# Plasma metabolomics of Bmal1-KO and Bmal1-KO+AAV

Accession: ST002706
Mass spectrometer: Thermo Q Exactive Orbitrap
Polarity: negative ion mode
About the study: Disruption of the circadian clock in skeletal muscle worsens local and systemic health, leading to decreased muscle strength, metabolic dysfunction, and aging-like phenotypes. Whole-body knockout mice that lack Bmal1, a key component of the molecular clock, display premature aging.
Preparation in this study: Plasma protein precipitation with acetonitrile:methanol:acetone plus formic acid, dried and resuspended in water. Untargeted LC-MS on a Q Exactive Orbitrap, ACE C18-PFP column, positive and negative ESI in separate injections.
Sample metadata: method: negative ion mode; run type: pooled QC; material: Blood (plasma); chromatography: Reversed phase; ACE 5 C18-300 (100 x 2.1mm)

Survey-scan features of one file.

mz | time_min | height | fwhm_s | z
466.939 | 0.78 | 4.5e4 | 2 | -
211.831 | 0.78 | 3.5e4 | 1 | -
134.918 | 0.78 | 3.3e4 | 3 | -
291.938 | 0.78 | 3.2e4 | 3 | -
242.915 | 0.78 | 2.8e4 | 2 | -
178.006 | 0.78 | 2.5e4 | 2 | -
407.004 | 0.78 | 1.2e5 | 2 | -
290.946 | 0.78 | 1.2e5 | 3 | -
160.035 | 0.78 | 1.0e5 | 4 | -
108.902 | 0.78 | 9.1e4 | 4 | -
346.010 | 0.78 | 6.2e4 | 2 | -
317.881 | 0.78 | 5.4e4 | 3 | -
176.837 | 0.78 | 5.0e4 | 5 | -
74.024 | 0.78 | 4.5e4 | 2 | -
436.970 | 0.78 | 4.5e4 | 2 | -
682.732 | 0.78 | 4.4e4 | 4 | -
330.896 | 0.78 | 3.4e4 | 2 | -
413.013 | 0.78 | 3.1e4 | 3 | -
391.994 | 0.78 | 2.9e4 | 1 | -
328.970 | 0.78 | 1.5e5 | 4 | -
168.849 | 0.78 | 1.5e5 | 4 | -
217.048 | 0.78 | 8.8e4 | 3 | -
452.944 | 0.78 | 6.1e4 | 2 | -
328.899 | 0.78 | 3.8e4 | 2 | -
265.990 | 0.78 | 3.1e4 | 3 | -
270.961 | 0.78 | 2.8e4 | 4 | -
334.978 | 0.78 | 2.8e4 | 3 | -
353.858 | 0.78 | 2.8e4 | 2 | -
212.905 | 0.78 | 2.6e4 | 1 | -
170.847 | 0.79 | 1.7e5 | 4 | -
274.972 | 0.79 | 1.4e5 | 3 | -
217.029 | 0.79 | 1.4e5 | 3 | -
202.802 | 0.79 | 8.7e4 | 4 | -
340.923 | 0.79 | 5.9e4 | 3 | -
403.994 | 0.79 | 5.8e4 | 2 | -
388.020 | 0.79 | 5.3e4 | 2 | -
162.032 | 0.79 | 4.4e4 | 2 | -
376.021 | 0.79 | 3.3e4 | 2 | -
386.929 | 0.79 | 2.8e4 | 2 | -
256.962 | 0.79 | 1.7e5 | 3 | -
130.889 | 0.79 | 6.5e4 | 4 | -
235.917 | 0.79 | 5.4e4 | 3 | -
326.952 | 0.79 | 4.7e4 | 2 | -
168.043 | 0.79 | 3.3e4 | 2 | -
405.991 | 0.79 | 2.9e4 | 1 | -
428.986 | 0.79 | 2.8e4 | 2 | -
219.045 | 0.79 | 2.8e4 | 2 | -
390.018 | 0.79 | 2.7e4 | 2 | -
342.920 | 0.79 | 2.6e4 | 2 | -
294.960 | 0.79 | 2.6e4 | 2 | -
248.978 | 0.79 | 1.0e5 | 4 | -
324.949 | 0.79 | 9.4e4 | 4 | -
128.892 | 0.79 | 6.2e4 | 4 | -
110.899 | 0.79 | 5.6e4 | 4 | -
312.970 | 0.79 | 5.2e4 | 3 | -
742.699 | 0.79 | 5.2e4 | 3 | -
744.697 | 0.79 | 4.9e4 | 2 | -
308.976 | 0.79 | 4.9e4 | 4 | -
204.979 | 0.79 | 4.0e4 | 3 | -
318.979 | 0.79 | 3.3e4 | 2 | -
243.755 | 0.79 | 3.1e4 | 1 | -
370.954 | 0.79 | 2.9e4 | 1 | -
152.884 | 0.80 | 1.5e5 | 4 | -
218.030 | 0.80 | 1.3e5 | 1 | -
144.869 | 0.80 | 1.3e5 | 4 | -
172.843 | 0.80 | 1.2e5 | 4 | -
275.913 | 0.80 | 1.1e5 | 2 | -
197.028 | 0.80 | 9.2e4 | 11 | -
165.837 | 0.80 | 8.9e4 | 3 | -
315.884 | 0.80 | 8.4e4 | 2 | -
177.002 | 0.80 | 7.6e4 | 2 | -
277.911 | 0.80 | 6.2e4 | 2 | -
263.034 | 0.80 | 6.0e4 | 1 | -
192.898 | 0.80 | 5.7e4 | 2 | -
216.019 | 0.80 | 5.6e4 | 2 | -
241.757 | 0.80 | 5.4e4 | 1 | -
334.953 | 0.80 | 5.3e4 | 2 | -
202.927 | 0.80 | 4.6e4 | 2 | -
201.005 | 0.80 | 4.3e4 | 2 | -
147.008 | 0.80 | 3.9e4 | 2 | -
194.895 | 0.80 | 3.7e4 | 2 | -
176.928 | 0.80 | 3.5e4 | 2 | -
158.892 | 0.80 | 3.4e4 | 4 | -
305.029 | 0.80 | 3.1e4 | 2 | -
167.834 | 0.80 | 3.1e4 | 2 | -
302.967 | 0.80 | 3.0e4 | 2 | -
234.855 | 0.80 | 2.9e4 | 2 | -
190.002 | 0.80 | 1.2e5 | 2 | -
262.038 | 0.80 | 9.7e4 | 1 | -
219.027 | 0.80 | 9.6e4 | 1 | -
217.996 | 0.80 | 8.2e4 | 2 | -
154.881 | 0.80 | 6.0e4 | 4 | -
247.004 | 0.80 | 5.5e4 | 1 | -
194.890 | 0.80 | 4.2e4 | 2 | -
235.004 | 0.80 | 4.0e4 | 2 | -
104.020 | 0.80 | 3.9e4 | 3 | -
236.853 | 0.80 | 3.7e4 | 2 | -
252.826 | 0.80 | 3.2e4 | 2 | -
139.001 | 0.80 | 2.9e4 | 1 | -
169.850 | 0.80 | 2.8e4 | 4 | -
158.961 | 0.80 | 2.7e4 | 2 | -
291.010 | 0.80 | 2.6e4 | 4 | -
275.091 | 0.80 | 1.6e5 | 2 | 1
260.026 | 0.80 | 1.0e5 | 2 | -
218.992 | 0.80 | 6.8e4 | 3 | -
261.041 | 0.80 | 6.1e4 | 1 | -
479.236 | 0.80 | 4.9e4 | 1 | -
254.986 | 0.80 | 4.8e4 | 3 | -
153.868 | 0.80 | 4.0e4 | 3 | -
455.099 | 0.80 | 3.9e4 | 2 | -
246.008 | 0.80 | 3.8e4 | 2 | -
198.096 | 0.80 | 3.6e4 | 2 | -
507.113 | 0.80 | 3.5e4 | 1 | -
189.005 | 0.80 | 3.5e4 | 1 | -
132.886 | 0.80 | 3.4e4 | 1 | -
743.699 | 0.80 | 3.0e4 | 2 | -
151.040 | 0.80 | 3.0e4 | 44 | -
306.044 | 0.80 | 2.9e4 | 1 | -
190.999 | 0.81 | 1.5e5 | 2 | -
161.842 | 0.81 | 1.1e5 | 3 | -
384.012 | 0.81 | 9.3e4 | 2 | -
368.038 | 0.81 | 9.0e4 | 2 | -
212.009 | 0.81 | 8.2e4 | 2 | -
105.017 | 0.81 | 7.9e4 | 3 | -
341.054 | 0.81 | 7.8e4 | 2 | -
355.031 | 0.81 | 6.8e4 | 2 | -
114.984 | 0.81 | 6.1e4 | 3 | -
357.028 | 0.81 | 5.7e4 | 2 | -
323.084 | 0.81 | 4.9e4 | 2 | -
170.833 | 0.81 | 4.7e4 | 3 | -
218.975 | 0.81 | 4.4e4 | 3 | -
174.932 | 0.81 | 3.9e4 | 2 | -
184.960 | 0.81 | 3.5e4 | 2 | -
219.969 | 0.81 | 3.4e4 | 2 | -
209.011 | 0.81 | 3.2e4 | 1 | -
399.013 | 0.81 | 3.1e4 | 1 | -
305.048 | 0.81 | 3.0e4 | 1 | -
485.245 | 0.81 | 2.8e4 | 1 | -
177.019 | 0.81 | 2.7e4 | 1 | -
218.939 | 0.81 | 2.6e4 | 1 | -
283.944 | 0.81 | 2.5e4 | 1 | -
327.926 | 0.81 | 2.4e4 | 1 | -
250.830 | 0.81 | 2.4e4 | 1 | -
270.910 | 0.81 | 2.4e4 | 1 | -
238.850 | 0.81 | 2.3e4 | 1 | -
195.051 | 0.81 | 1.4e5 | 3 | -
225.986 | 0.81 | 1.4e5 | 2 | -
194.039 | 0.81 | 1.3e5 | 2 | -
339.058 | 0.81 | 1.2e5 | 2 | -
285.942 | 0.81 | 1.0e5 | 3 | -
174.839 | 0.81 | 8.8e4 | 3 | -
138.921 | 0.81 | 7.7e4 | 5 | -
280.098 | 0.81 | 6.5e4 | 2 | -
333.113 | 0.81 | 6.5e4 | 2 | -
267.971 | 0.81 | 5.7e4 | 2 | -
227.983 | 0.81 | 5.2e4 | 2 | -
196.035 | 0.81 | 4.9e4 | 2 | -
234.008 | 0.81 | 4.9e4 | 2 | -
148.989 | 0.81 | 4.9e4 | 5 | -
165.040 | 0.81 | 4.3e4 | 2 | -
103.001 | 0.81 | 3.6e4 | 2 | -
269.968 | 0.81 | 3.5e4 | 1 | -
325.081 | 0.81 | 3.4e4 | 1 | -
349.087 | 0.81 | 3.1e4 | 2 | -
192.871 | 0.81 | 3.0e4 | 1 | -
397.017 | 0.81 | 3.0e4 | 2 | -
501.219 | 0.81 | 3.0e4 | 1 | -
299.106 | 0.81 | 3.0e4 | 1 | -
268.070 | 0.81 | 2.9e4 | 1 | -
408.149 | 0.81 | 2.8e4 | 2 | -
274.079 | 0.81 | 2.8e4 | 2 | -
102.005 | 0.81 | 2.7e4 | 1 | -
313.046 | 0.81 | 2.6e4 | 1 | -
173.842 | 0.81 | 2.3e4 | 3 | -
208.845 | 0.81 | 2.3e4 | 2 | -
253.994 | 0.81 | 2.3e4 | 1 | -
165.018 | 0.81 | 2.1e4 | 1 | -
174.986 | 0.81 | 1.1e5 | 4 | -
289.936 | 0.81 | 9.0e4 | 3 | -
102.056 | 0.81 | 7.2e4 | 3 | -
392.176 | 0.81 | 5.1e4 | 2 | -
151.053 | 0.81 | 4.6e4 | 3 | -
162.986 | 0.81 | 3.9e4 | 3 | -
187.029 | 0.81 | 3.3e4 | 2 | -
251.997 | 0.81 | 3.3e4 | 2 | -
147.043 | 0.81 | 3.1e4 | 2 | -
304.956 | 0.81 | 3.0e4 | 3 | -
414.158 | 0.81 | 3.0e4 | 1 | -
186.957 | 0.82 | 2.6e4 | 2 | -
290.052 | 0.82 | 2.5e4 | 2 | -
245.946 | 0.82 | 2.3e4 | 2 | -
390.073 | 0.82 | 9.6e4 | 2 | 1
188.907 | 0.82 | 8.6e4 | 7 | -
126.881 | 0.82 | 4.6e4 | 2 | -
172.867 | 0.82 | 4.2e4 | 10 | -
290.005 | 0.82 | 3.9e4 | 2 | -
153.057 | 0.82 | 2.8e4 | 2 | -
172.035 | 0.82 | 2.5e4 | 3 | -
198.059 | 0.82 | 2.2e4 | 2 | -
171.888 | 0.82 | 2.0e4 | 1 | -
